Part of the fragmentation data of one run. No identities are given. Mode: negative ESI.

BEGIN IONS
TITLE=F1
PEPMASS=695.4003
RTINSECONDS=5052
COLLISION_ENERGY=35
677.4496 18
651.1566 4
631.0328 100
501.2319 6
463.1577 11
441.4340 18
431.4510 3
415.2505 6
249.2695 6
227.2403 3
END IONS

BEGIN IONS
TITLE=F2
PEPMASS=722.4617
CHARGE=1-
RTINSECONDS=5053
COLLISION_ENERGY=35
705.5731 5
703.7972 7
686.5081 9
678.0706 3
676.3524 18
662.4879 100
661.7783 8
660.3533 3
643.9440 2
638.6175 4
468.3825 3
460.5620 3
END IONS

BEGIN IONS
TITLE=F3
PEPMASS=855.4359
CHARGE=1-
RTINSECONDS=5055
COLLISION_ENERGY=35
837.1689 100
835.0017 23
825.3268 11
819.1895 5
809.3620 61
807.9300 5
795.4863 5
794.8213 8
791.0178 8
777.3148 18
775.3965 31
765.3804 60
757.6249 6
753.6857 14
751.1340 12
737.0394 20
731.0818 4
727.0760 12
715.5236 11
709.6786 6
694.1835 8
681.7131 11
672.4262 5
575.3113 9
547.2381 4
524.2350 6
485.2652 18
479.0626 4
478.3965 4
469.3262 5
429.3051 5
383.1273 7
343.1465 8
293.0944 6
267.2482 5
263.1990 10
END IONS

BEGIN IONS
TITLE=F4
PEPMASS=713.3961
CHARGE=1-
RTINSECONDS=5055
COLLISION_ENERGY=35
697.7324 3
695.3261 27
693.0529 9
681.1898 4
679.3632 2
667.2515 100
665.0304 3
653.5910 3
638.5986 3
629.3825 2
628.3615 4
589.0541 3
567.3920 2
539.3788 6
530.3573 3
504.9905 3
487.4163 4
469.4158 3
466.9233 4
465.3394 3
460.3871 6
459.3953 4
448.4743 2
445.5246 10
444.3110 5
442.9447 4
432.2838 4
429.2030 4
417.3936 3
297.2455 2
296.3246 3
293.2536 2
279.3242 5
END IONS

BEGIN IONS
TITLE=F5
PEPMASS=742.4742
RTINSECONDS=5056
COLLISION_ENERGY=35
725.0179 4
723.7906 2
704.4989 3
682.2748 3
658.3164 3
594.7418 2
592.9089 2
554.2324 3
506.3992 62
505.2994 100
483.5186 4
482.4870 3
475.0413 2
412.5078 2
281.3498 3
280.3302 2
279.3027 3
277.3011 27
END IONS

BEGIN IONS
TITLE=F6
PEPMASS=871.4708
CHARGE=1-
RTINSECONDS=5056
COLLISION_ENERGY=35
853.5358 4
825.1535 6
811.4824 14
792.5079 5
775.6979 8
773.4681 12
770.0179 9
767.5281 4
755.3195 5
739.6495 9
733.6389 5
691.5208 19
682.0609 6
637.2433 6
611.2249 100
610.0377 7
599.4908 10
593.1907 24
585.1968 8
548.4663 6
547.2347 6
501.4286 9
476.1784 4
435.3217 5
415.1180 35
397.0796 26
379.3958 9
END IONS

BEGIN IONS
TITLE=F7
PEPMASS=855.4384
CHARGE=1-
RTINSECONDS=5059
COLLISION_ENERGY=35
837.9096 19
836.9159 16
826.0634 6
825.4063 5
822.7434 5
821.4726 9
819.3596 21
817.7278 15
816.1311 4
811.2054 34
809.2840 100
795.4848 15
793.6296 4
792.9586 11
781.5342 11
765.4717 26
764.6226 4
763.2722 5
759.1380 9
751.5137 13
737.4178 3
730.9224 8
721.5040 15
719.4987 9
699.7351 3
681.3643 14
629.5775 9
538.0283 9
525.1399 4
524.4058 7
495.5415 12
471.9811 6
464.3507 5
424.9360 4
363.2654 6
277.1769 18
END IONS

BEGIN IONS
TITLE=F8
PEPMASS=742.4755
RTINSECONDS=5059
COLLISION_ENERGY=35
696.1662 3
506.3536 46
505.3682 100
483.2972 2
459.9319 2
413.4100 4
412.2537 2
353.0868 2
281.3505 2
279.3462 5
278.2661 8
277.2785 12
END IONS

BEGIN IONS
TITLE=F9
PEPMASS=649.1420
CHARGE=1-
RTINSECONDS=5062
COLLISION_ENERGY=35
631.3771 6
630.1187 4
617.5098 4
605.2579 100
593.3397 2
590.7524 2
589.4976 6
586.0313 3
546.1758 3
510.0952 2
478.8021 5
477.6708 3
450.4280 2
403.1212 2
395.4620 2
388.4778 4
386.3705 2
304.3554 2
END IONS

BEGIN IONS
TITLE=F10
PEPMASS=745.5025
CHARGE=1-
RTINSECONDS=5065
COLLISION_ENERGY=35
724.0148 5
718.0571 4
710.0723 2
701.8376 6
700.0032 7
681.9807 13
661.1307 4
584.1223 6
576.2281 3
510.4568 16
509.4205 5
508.2286 13
507.2655 6
490.1470 15
489.2726 14
483.5056 9
446.2237 3
416.9757 4
416.0677 10
415.1943 21
392.4609 2
308.2461 2
280.3365 66
279.2540 100
255.2764 67
END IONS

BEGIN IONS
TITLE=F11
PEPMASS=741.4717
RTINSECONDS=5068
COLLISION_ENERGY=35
505.3198 100
483.3433 4
280.1710 4
279.2246 5
277.2612 13
END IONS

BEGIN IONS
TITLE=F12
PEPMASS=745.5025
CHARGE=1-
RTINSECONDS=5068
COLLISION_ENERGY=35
701.9766 5
686.4455 2
682.0728 26
681.1027 9
611.9955 2
597.2853 2
510.3762 10
509.2994 17
508.5185 7
507.7609 32
490.3080 5
489.2018 14
483.4677 5
469.3051 2
465.2493 5
433.3757 5
417.4043 2
416.2244 6
415.4011 35
391.0774 2
279.2382 100
256.2824 42
255.2657 89
END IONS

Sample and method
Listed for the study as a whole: Petroselinum crispum, blank sample
Instrument: LTQ-FT (Thermo Fisher Scientific)
This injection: cultivar: Paramount; tissue: shoot; organism: Petroselinum crispum; treatment: greenhouse grown, 34S labeled
Study: LC-MS analysis of parsley
